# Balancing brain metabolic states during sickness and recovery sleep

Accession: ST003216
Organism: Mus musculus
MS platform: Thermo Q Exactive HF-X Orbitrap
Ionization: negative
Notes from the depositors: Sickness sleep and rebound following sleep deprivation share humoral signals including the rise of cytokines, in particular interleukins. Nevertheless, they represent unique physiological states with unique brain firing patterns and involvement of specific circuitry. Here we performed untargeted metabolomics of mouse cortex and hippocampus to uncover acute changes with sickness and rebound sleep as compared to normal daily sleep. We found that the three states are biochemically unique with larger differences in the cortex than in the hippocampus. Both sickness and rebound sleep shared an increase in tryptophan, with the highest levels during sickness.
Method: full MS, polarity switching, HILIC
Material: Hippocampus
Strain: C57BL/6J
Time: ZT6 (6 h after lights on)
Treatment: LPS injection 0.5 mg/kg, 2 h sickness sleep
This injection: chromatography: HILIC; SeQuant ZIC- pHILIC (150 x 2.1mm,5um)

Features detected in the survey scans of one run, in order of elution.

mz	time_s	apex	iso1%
81.2977	76	6.8e5	-
337.1841	76	6.5e5	-
66.2877	76	5.3e5	-
549.3197	76	5.2e5	-
66.2883	76	4.9e5	-
291.1999	76	4.7e5	-
266.1473	76	4.6e5	-
832.5145	76	4.4e5	-
334.2253	76	4.0e5	55
397.2263	76	4.0e5	-
84.8017	76	3.8e5	-
392.7607	76	3.5e5	-
323.1895	76	3.4e5	-
882.5292	76	3.3e5	-
383.3165	76	3.1e5	-
355.1948	76	3.1e5	-
691.2784	76	3.1e5	-
305.2154	76	2.8e5	-
320.2095	76	2.8e5	-
416.7607	77	1.7e6	51
309.1528	77	1.1e6	16
331.2640	77	1.0e6	-
883.5348	77	9.7e5	43
509.2882	77	9.6e5	44
786.5294	77	9.4e5	37
857.5192	77	7.6e5	44
187.0974	77	6.5e5	-
810.5297	77	6.3e5	72
369.3006	77	5.1e5	-
307.1583	77	4.8e5	-
277.1843	77	4.5e5	-
760.5136	77	4.4e5	-
878.4984	77	4.3e5	51
283.1371	77	3.8e5	-
299.1860	77	3.4e5	-
367.2849	77	3.2e5	-
358.2420	77	3.1e5	-
397.3320	77	3.1e5	-
341.2693	77	3.0e5	-
387.1844	77	2.8e5	-
305.2479	78	2.0e6	23
75.8091	78	1.6e6	-
75.8098	78	1.4e6	-
267.2328	78	1.2e6	23
309.2797	78	8.9e5	-
546.3200	78	7.9e5	-
555.2725	78	7.6e5	25
447.1340	78	6.9e5	-
307.2640	78	5.1e5	-
313.2382	78	4.8e5	-
295.1372	78	4.7e5	-
70.3130	78	4.6e5	-
70.3136	78	4.4e5	-
341.1789	78	4.3e5	-
168.9892	78	4.1e5	-
249.1529	78	4.0e5	-
367.3577	78	3.9e5	-
292.1785	78	3.5e5	-
76.0599	78	3.5e5	-
329.2484	78	3.4e5	-
355.3216	78	3.4e5	-
383.3528	78	3.1e5	-
518.2884	78	3.1e5	-
76.0606	78	3.0e5	-
279.2328	79	4.1e6	20
241.2172	79	2.4e6	16
253.2173	79	2.1e6	15
299.2589	79	1.7e6	20
275.2014	79	3.8e5	-
535.2658	79	3.0e5	-
183.1389	79	2.9e5	-
530.3251	79	2.9e5	-
277.1806	80	2.0e6	20
269.2122	80	1.2e6	14
271.2277	80	1.2e6	-
750.5454	80	1.1e6	48
303.2227	80	9.8e5	-
255.2267	80	9.7e5	-
297.1478	80	7.7e5	-
303.2247	80	6.2e5	-
256.1918	80	5.9e5	-
295.2276	80	5.8e5	-
746.5140	82	2.9e6	52
766.5402	82	2.8e6	50
790.5399	82	2.5e6	56
762.5087	82	2.3e6	44
248.0799	82	1.7e6	35
774.5458	82	1.6e6	52
748.5306	82	1.3e6	59
772.5296	82	1.3e6	42
299.2016	82	1.2e6	-
764.5252	82	1.0e6	40
726.5451	82	9.2e5	58
301.2170	82	9.1e5	-
738.5089	82	8.2e5	54
213.1859	82	8.0e5	-
255.2671	82	7.3e5	-
700.5292	82	5.9e5	41
722.5136	82	5.2e5	72
269.1393	82	4.6e5	-
303.2772	82	4.5e5	-
241.0721	82	3.7e5	-
241.1808	82	3.6e5	-
285.1704	82	3.0e5	-
716.5240	82	2.9e5	-
171.1389	83	3.0e6	-
711.4232	83	2.5e6	39
77.2714	83	7.9e5	-
788.5249	83	7.6e5	48
284.1865	83	6.0e5	-
742.5397	83	4.9e5	64
77.2721	83	4.6e5	-
313.0784	83	4.6e5	-
309.1700	83	3.1e5	-
256.1013	83	3.0e5	-
219.1752	84	3.2e6	-
239.0595	84	1.2e6	-
697.2916	84	5.5e5	-
285.2067	84	3.4e5	-
253.1444	84	2.9e5	-
355.2488	84	2.9e5	-
165.0407	85	1.5e6	-
283.2514	85	9.7e5	-
223.0282	85	8.2e5	-
185.1182	85	4.7e5	-
395.2435	85	4.6e5	-
655.4218	85	3.3e5	-
283.2547	86	3.4e6	20
401.2906	86	2.4e6	22
283.2239	86	2.3e6	18
311.2954	86	2.1e6	23
283.2715	86	2.0e6	30
84.0090	86	1.2e6	-
568.2680	86	7.4e5	34
283.2352	86	6.4e5	-
848.6033	86	5.6e5	-
283.3506	86	4.7e5	-
693.4123	86	4.5e5	49
286.2021	86	3.4e5	-
297.2798	86	3.2e5	-
311.2226	86	3.2e5	-
459.0081	86	3.0e5	-
70.8175	87	3.8e6	-
297.2432	87	2.5e6	21
269.2484	87	2.4e6	-
821.5754	87	2.1e6	-
842.5563	87	2.0e6	53
109.0406	87	1.5e6	-
85.0294	87	1.4e6	-
866.5562	87	1.1e6	53
870.5880	87	9.5e5	-
282.2701	87	7.1e5	-
868.5716	87	6.8e5	59
794.5566	87	6.3e5	54
213.1495	87	5.9e5	-
792.5404	87	5.4e5	-
699.4975	87	5.1e5	59
846.5873	87	4.1e5	58
177.0919	87	4.0e5	-
281.8810	87	3.8e5	-
284.6575	87	3.8e5	-
417.3220	87	3.8e5	-
173.0821	87	3.2e5	-
731.4050	87	3.1e5	55
82.0410	87	3.1e5	-
70.8169	88	4.3e6	-
143.1076	88	4.2e6	-
71.0677	88	9.3e5	-
71.0683	88	7.7e5	-
339.3265	88	6.5e5	-
393.2775	88	4.2e5	-
291.1961	88	3.7e5	-
221.0818	88	3.7e5	-
211.1338	88	3.7e5	-
199.1339	88	3.5e5	-
433.2342	88	3.1e5	-
257.2365	88	3.0e5	-
145.0504	89	8.8e5	-
282.2876	89	4.9e5	-
818.5565	89	4.4e5	53
403.3063	89	4.2e5	41
371.2802	89	3.4e5	-
758.5708	89	3.3e5	-
296.2592	91	4.0e6	17
133.0657	91	3.3e6	8
326.2699	91	9.0e5	26
219.1025	91	7.2e5	-
255.1976	91	4.1e5	-
141.0920	91	3.8e5	-
673.4816	91	3.7e5	-
849.6060	91	3.5e5	-
522.2837	91	3.3e5	-
215.1651	91	3.3e5	-
310.2385	91	3.1e5	-
121.0293	92	4.3e6	-
182.9639	92	2.5e6	-
283.3008	92	2.0e6	-
298.2748	92	1.9e6	20
280.2648	92	1.4e6	-
97.0293	92	1.2e6	-
205.1596	92	1.1e6	25
70.5709	92	1.1e6	-
344.2804	92	1.0e6	23
70.5716	92	9.4e5	-
457.1867	92	8.7e5	27
285.1258	92	7.3e5	-
284.2580	92	7.3e5	-
822.5783	92	5.9e5	29
155.1076	92	5.8e5	-
186.1134	92	5.8e5	-
451.2449	92	5.5e5	-
336.3271	92	4.1e5	-
723.5956	92	4.1e5	68
871.5903	92	4.0e5	-
619.2889	92	3.8e5	-
385.1784	92	3.8e5	-
283.1789	92	3.5e5	-
310.3113	92	3.3e5	-
256.2325	92	3.0e5	-
191.0712	92	3.0e5	-
93.0344	93	3.8e6	-
255.2518	93	1.5e6	-
209.1182	93	3.7e5	-
184.9610	94	1.1e6	-
314.2698	94	9.9e5	17
189.0920	94	5.0e5	-
268.2643	94	4.0e5	-
247.1702	94	3.1e5	-
242.1761	95	4.1e6	15
182.9640	95	3.2e6	-
171.1025	95	1.7e6	-
482.2158	95	9.6e5	-
312.2542	95	9.6e5	-
329.2693	95	7.4e5	-
791.5933	95	5.3e5	44
789.5773	95	4.5e5	47
145.0868	95	3.8e5	-
373.2593	95	3.4e5	-
125.0970	95	3.0e5	-
343.2124	95	2.9e5	-
122.0327	96	4.4e5	-
111.0450	96	3.1e5	-
284.2784	96	3.0e5	-
185.0276	97	1.9e6	10
241.0846	97	1.7e6	-
226.1811	97	9.4e5	-
464.3142	97	6.0e5	-
528.3093	97	5.6e5	39
215.1105	97	4.8e5	-
212.1654	97	3.5e5	-
282.2681	97	2.9e5	-
506.3249	97	2.9e5	-
112.9855	98	3.1e6	-
500.2782	98	2.3e6	29
214.0542	98	4.2e5	-
93.0345	99	4.0e6	-
138.0195	99	3.3e6	-
478.2937	99	2.4e6	24
462.2989	99	1.5e6	27
228.1603	99	6.6e5	-
480.3093	101	1.6e6	24
436.2830	101	5.8e5	-
309.0975	101	4.5e5	-
107.0362	102	9.3e5	-
132.0566	102	8.1e5	-
130.0409	102	5.5e5	-
163.0621	102	4.6e5	-
136.0514	102	4.1e5	-
148.0515	102	3.9e5	-
127.0399	102	3.9e5	-
118.0409	102	3.5e5	-
133.0518	102	3.5e5	-
134.0358	102	3.0e5	-
131.0362	102	3.0e5	-
167.0712	102	2.9e5	-
300.1814	103	3.0e6	19
452.2781	103	1.4e6	30
357.2030	103	7.8e5	24
199.7693	103	7.2e5	37
300.1576	103	5.8e5	55
199.0069	103	4.4e5	-
155.0712	103	3.1e5	-
129.0920	104	2.8e6	-
437.2670	104	1.8e6	26
463.2831	104	6.0e5	-
213.9637	104	4.8e5	-
137.0242	104	4.7e5	-
99.0087	104	3.6e5	-
490.2938	104	3.0e5	-
143.1075	105	3.5e6	-
582.3414	105	3.4e6	31
584.3573	105	2.5e6	32
157.0868	105	1.3e6	-
604.3259	105	3.9e5	43
315.1809	105	3.8e5	-
522.3563	105	3.7e5	35
170.1185	105	3.5e5	-
457.2359	105	3.0e5	-
171.0120	106	2.2e6	-
254.1162	106	1.9e6	-
461.2672	106	6.9e5	21
131.0712	106	6.5e5	-
152.9957	106	4.9e5	-
418.2445	106	4.8e5	-
520.3406	106	4.8e5	28
202.1084	106	4.7e5	-
149.0606	106	4.0e5	-
419.2566	106	4.0e5	-
206.0821	106	3.8e5	-
494.3252	107	2.1e6	24
464.2779	107	1.1e6	-
151.0399	107	9.1e5	-
283.2741	107	6.1e5	-
468.2493	107	5.3e5	-
180.0192	107	5.2e5	-
195.0975	107	5.2e5	-
293.1499	107	4.2e5	-
172.0978	107	4.1e5	-
237.1243	108	4.4e6	12
87.0451	108	4.2e6	-
135.0450	108	1.2e6	-
143.0712	108	8.3e5	-
185.0817	108	4.3e5	-
297.1342	108	3.8e5	-
236.1056	108	3.8e5	-
159.1025	108	3.4e5	-
187.0610	108	2.9e5	-
117.0556	109	3.0e6	-
85.0294	109	2.8e6	-
73.0294	109	2.5e6	-
78.9590	109	1.3e6	-
123.0563	109	1.2e6	-
103.0400	109	1.1e6	-
359.0302	109	9.1e5	-
186.1134	109	8.2e5	-
469.1006	109	7.5e5	-
329.0196	109	6.2e5	-
137.0355	109	6.2e5	-
201.1132	109	6.1e5	-
378.2413	109	5.5e5	-
143.0349	109	5.5e5	-
156.0665	109	4.9e5	-
306.0763	109	4.6e5	-
170.0822	109	4.3e5	-
130.0508	109	4.2e5	-
159.0661	109	3.9e5	-
158.0821	109	3.7e5	-
173.0454	109	3.2e5	-
201.0767	109	3.2e5	-
226.1084	109	3.1e5	-
179.0113	111	1.8e6	-
244.1189	111	9.7e5	-
187.0975	111	8.2e5	-
202.0387	111	5.0e5	-
146.0458	111	3.2e5	-
169.0982	112	3.9e6	9
96.9695	112	2.2e6	-
188.0927	112	2.1e6	10
156.9460	112	1.3e6	-
168.0500	112	7.1e5	-
237.0914	112	6.6e5	-
189.0767	112	3.9e5	-
123.0216	113	3.4e6	3
102.0559	113	1.1e6	-
116.9284	113	4.5e5	-
140.0716	113	3.8e5	-
75.0087	114	1.0e6	-
166.0518	114	3.2e5	-
170.9968	115	1.2e6	-
171.0661	115	7.3e5	-
242.1033	115	5.5e5	13
86.9747	115	5.1e5	-
234.9233	115	4.8e5	-
147.0298	115	4.4e5	-
215.0923	115	2.9e5	-
138.0195	116	3.6e6	-
112.0515	117	1.0e6	-
172.9577	117	4.3e5	-
377.1419	118	4.3e5	-
150.0040	118	3.9e5	-
73.0295	123	2.1e6	-
75.0072	126	3.4e6	-
75.0205	126	7.4e5	-
75.0038	127	3.2e6	-
84.0090	129	2.0e6	-
123.9018	129	3.8e5	-
108.9960	129	3.5e5	-
138.0194	130	3.3e6	-
129.0919	131	2.4e6	-
105.9358	131	6.3e5	-
114.9360	133	7.0e5	-
143.1075	135	3.4e6	-
73.0295	136	2.3e6	-
75.0206	136	1.0e6	-
93.0344	138	4.2e6	-
75.0143	138	3.0e6	-
87.0450	141	3.7e6	-
106.0409	142	2.1e6	-
166.9935	142	1.3e6	-
73.0294	144	2.4e6	-
